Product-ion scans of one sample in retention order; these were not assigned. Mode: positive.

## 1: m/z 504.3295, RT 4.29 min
236.1204 (105), 332.1762 (64), 392.2032 (83), 442.2895 (50), 444.3138 (231), 445.3168 (63), 502.3159 (93), 504.3294 (999)

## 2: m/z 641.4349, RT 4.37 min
641.4346 (999)

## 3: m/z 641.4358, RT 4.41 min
641.4359 (999)

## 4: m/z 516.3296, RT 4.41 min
202.1150 (46), 248.1247 (175), 266.1375 (101), 344.1790 (75), 404.2046 (82), 456.3107 (149), 457.3161 (44), 516.3298 (999)

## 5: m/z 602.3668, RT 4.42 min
228.1361 (70), 246.1490 (65), 256.1271 (49), 274.1394 (90), 292.1500 (158), 430.2191 (94), 490.2510 (60), 542.3448 (218), 602.3652 (999)

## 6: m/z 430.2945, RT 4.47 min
318.1678 (209), 319.1718 (56), 374.2350 (21), 427.3431 (34), 430.2926 (999)

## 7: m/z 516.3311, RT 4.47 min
202.1188 (52), 248.1252 (104), 249.1296 (33), 266.1375 (47), 344.1810 (65), 404.2043 (88), 405.2157 (24), 456.3084 (154), 457.3109 (50), 516.3307 (999)

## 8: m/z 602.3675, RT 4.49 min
246.1506 (110), 256.1283 (69), 274.1397 (75), 292.1520 (97), 325.2122 (90), 542.3449 (155), 543.3611 (105), 544.3766 (64), 599.3898 (59), 602.3682 (999)

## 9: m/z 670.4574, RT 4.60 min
327.2300 (20), 670.4581 (999)

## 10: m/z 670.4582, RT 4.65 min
413.2702 (24), 670.4576 (999)

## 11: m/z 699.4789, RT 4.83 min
226.9498 (25), 288.9212 (36), 535.4730 (28), 655.4317 (34), 699.4788 (999)

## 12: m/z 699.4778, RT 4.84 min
226.9499 (41), 288.9263 (25), 655.4282 (24), 699.4791 (999)

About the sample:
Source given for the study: Actinobacterial Strains
MS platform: Bruker micrOTOF-QIII
Preparation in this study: Bacterial strain extracts analysed by LC-MS on a Bruker micrOTOF-QIII.
Method: Bruker micrOTOF-QIII
Strain: CNT356
Material: Sediment
Dataset: Extracts and Metadata of 1000 Marine Actinobacterial Strains
MassIVE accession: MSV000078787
